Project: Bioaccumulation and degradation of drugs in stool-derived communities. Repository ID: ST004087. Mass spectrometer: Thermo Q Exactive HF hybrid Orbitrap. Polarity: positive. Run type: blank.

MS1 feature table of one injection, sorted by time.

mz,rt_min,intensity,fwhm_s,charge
164.930,2.90,2.3e5,7,-
261.917,2.90,2.0e5,7,-
242.873,2.90,6.0e4,5,-
246.181,2.90,5.9e4,2,-
197.167,2.90,5.1e4,3,-
159.121,2.90,5.0e4,5,-
116.034,2.90,4.4e4,3,-
98.097,2.90,4.3e4,3,-
163.172,2.90,4.3e4,9,-
362.832,2.90,4.0e4,4,-
310.222,2.90,3.9e4,4,-
134.045,2.91,6.0e5,3,-
193.930,2.91,1.7e5,6,-
132.108,2.91,1.1e5,15,-
178.059,2.91,1.0e5,4,-
690.341,2.91,8.9e4,3,3
285.941,2.91,5.6e4,2,-
158.922,2.91,5.2e4,5,-
219.157,2.91,4.5e4,6,-
75.056,2.91,3.7e4,5,-
152.047,2.91,3.6e4,4,-
212.103,2.91,3.3e4,9,-
141.004,2.91,3.3e4,4,-
198.134,2.91,3.2e4,12,-
234.957,2.91,5.1e5,6,-
262.907,2.91,2.7e5,4,-
132.066,2.91,6.8e4,9,-
646.661,2.91,6.1e4,3,3
340.850,2.91,6.1e4,4,-
324.059,2.91,4.8e4,2,-
265.239,2.91,4.6e4,3,-
238.901,2.91,3.9e4,2,-
169.061,2.91,3.5e4,5,-
232.961,2.91,3.4e4,3,-
355.855,2.91,3.0e4,2,-
142.948,2.92,9.3e5,6,-
313.889,2.92,2.2e5,4,-
392.821,2.92,1.2e5,3,-
132.096,2.92,1.2e5,15,-
88.040,2.92,9.8e4,5,-
382.866,2.92,5.6e4,3,-
691.343,2.92,5.3e4,2,-
171.138,2.92,4.8e4,10,-
328.012,2.92,3.6e4,6,-
174.128,2.92,3.1e4,2,-
291.907,2.93,4.7e5,3,-
370.839,2.93,2.8e5,3,-
332.933,2.93,2.7e5,3,-
240.925,2.93,2.5e5,3,-
411.866,2.93,2.2e5,3,-
348.857,2.93,1.8e5,2,-
389.884,2.93,1.4e5,2,-
360.884,2.93,1.3e5,2,-
174.087,2.93,1.2e5,2,-
268.104,2.93,1.1e5,3,-
338.902,2.93,1.0e5,2,-
293.907,2.93,8.6e4,3,-
490.798,2.93,8.6e4,2,-
178.071,2.93,8.2e4,3,-
338.342,2.93,6.8e4,2,-
192.087,2.93,6.5e4,3,-
458.861,2.93,6.0e4,2,-
443.803,2.93,4.9e4,3,-
468.817,2.93,4.8e4,2,-
184.060,2.93,4.8e4,2,-
239.935,2.93,4.8e4,2,-
157.061,2.93,4.4e4,3,-
178.036,2.93,4.3e4,5,-
315.889,2.93,4.0e4,4,-
413.866,2.93,3.3e4,2,-
218.984,2.93,3.2e4,3,-
110.072,2.93,3.4e5,4,-
197.101,2.93,1.3e5,3,-
233.124,2.93,1.2e5,10,-
226.082,2.93,1.1e5,3,-
364.065,2.93,9.8e4,2,-
272.863,2.93,8.6e4,3,-
238.928,2.93,7.6e4,3,-
132.131,2.93,7.5e4,5,-
215.016,2.93,7.3e4,3,-
216.138,2.93,6.0e4,15,-
161.117,2.93,5.4e4,25,-
334.934,2.93,4.8e4,2,-
151.087,2.93,4.7e4,2,-
120.091,2.93,4.5e4,12,-
142.050,2.93,3.7e4,9,-
169.094,2.94,1.9e5,4,-
295.078,2.94,1.1e5,2,-
179.064,2.94,5.6e4,22,-
60.045,2.95,9.1e5,5,-
204.145,2.95,9.0e5,2,-
302.122,2.95,6.0e5,2,-
334.059,2.95,2.2e5,2,-
203.139,2.95,1.4e5,3,-
282.088,2.95,9.1e4,2,-
137.142,2.95,4.7e5,2,-
165.136,2.95,4.4e5,2,-
214.101,2.95,3.1e5,8,-
214.034,2.95,2.1e5,4,-
176.116,2.95,1.7e5,3,-
196.180,2.95,1.4e5,10,-
196.118,2.95,7.8e4,27,-
297.104,2.96,2.3e5,2,-
395.081,2.96,1.6e5,2,-
182.853,2.96,1.4e5,2,-
275.122,2.96,1.3e5,2,-
329.041,2.96,1.3e5,2,-
181.476,2.96,1.3e5,2,-
214.109,2.96,1.0e5,13,-
168.123,2.96,6.5e4,13,-
84.081,2.97,7.9e5,3,-
90.119,2.97,7.6e5,2,-
137.152,2.97,7.1e5,2,-
137.130,2.97,5.5e5,2,-
156.160,2.97,4.5e5,2,-
199.127,2.97,3.7e5,2,-
309.319,2.97,3.6e5,2,-
255.088,2.97,3.0e5,2,-
363.238,2.97,2.9e5,2,-
93.135,2.97,2.5e5,2,-
307.059,2.97,2.1e5,2,-
277.070,2.97,1.3e5,2,-
129.121,2.97,1.1e5,4,-
122.108,2.97,1.1e5,3,-
213.098,2.97,9.9e4,2,-
214.070,2.97,9.8e4,5,-
258.110,2.97,8.7e4,5,-
132.130,2.97,8.7e4,15,-
120.607,2.97,6.9e4,4,-
247.038,2.97,6.8e4,4,-
123.115,2.98,9.1e5,2,1
133.097,2.98,5.3e5,2,-
246.156,2.98,4.8e5,2,-
257.233,2.98,3.6e5,2,-
218.149,2.98,3.3e5,2,-
122.131,2.98,2.8e5,2,-
139.135,2.98,2.1e5,2,-
77.039,2.98,1.9e5,4,-
365.238,2.98,1.5e5,2,-
641.821,2.98,1.2e5,3,2
227.114,2.98,1.1e5,5,-
196.219,2.98,7.7e4,7,-
152.071,2.98,5.7e4,8,-
576.302,2.98,5.7e5,2,2
214.077,2.98,2.9e5,31,-
257.088,2.98,2.9e5,2,-
337.172,2.98,2.8e5,4,-
309.060,2.98,2.0e5,2,-
214.145,2.98,2.0e5,9,-
279.070,2.98,1.4e5,2,-
259.084,2.98,1.3e5,2,-
284.135,2.98,1.1e5,2,-
331.042,2.98,1.0e5,2,-
536.165,2.98,6.4e4,13,-
170.118,2.98,6.2e4,4,-
311.055,2.98,5.5e4,2,-
213.208,2.99,3.3e5,6,-
232.140,2.99,2.3e5,4,-
304.162,2.99,2.2e5,3,-
248.160,2.99,1.5e5,3,-
243.109,2.99,1.5e5,3,-
276.167,2.99,1.3e5,2,-
161.970,2.99,9.5e4,4,-
285.120,2.99,6.5e4,2,-
174.087,2.99,6.5e4,7,-
318.130,2.99,6.0e4,8,-
139.988,3.00,5.5e5,4,-
140.996,3.00,2.6e5,5,-
141.983,3.00,2.5e5,4,-
188.979,3.00,9.4e4,4,-
293.907,3.00,6.6e4,3,-
162.981,3.00,6.6e4,2,-
188.128,3.00,5.9e4,7,-
315.889,3.00,5.3e4,3,-
212.957,3.00,5.1e4,3,-
98.962,3.00,4.5e4,2,-
163.965,3.00,4.0e4,2,-
236.957,3.00,3.8e5,4,-
143.959,3.00,2.3e5,4,-
238.952,3.00,1.5e5,3,-
226.012,3.00,1.3e5,3,-
142.991,3.00,1.0e5,4,-
107.108,3.00,9.6e4,5,-
160.986,3.00,8.8e4,4,-
164.930,3.00,8.7e4,5,-
208.653,3.00,8.2e4,5,-
330.916,3.00,6.3e4,4,-
240.903,3.00,5.3e4,3,-
195.931,3.00,4.8e4,2,-
133.061,3.00,4.1e4,2,-
196.942,3.00,3.1e4,2,-
204.134,3.01,2.1e5,3,-
263.918,3.01,9.4e4,4,-
291.907,3.01,9.1e4,10,-
145.955,3.01,7.9e4,4,-
327.682,3.01,7.8e4,2,-
238.907,3.01,7.3e4,6,-
201.976,3.01,7.0e4,5,-
313.889,3.01,6.0e4,4,-
205.118,3.01,5.8e4,5,-
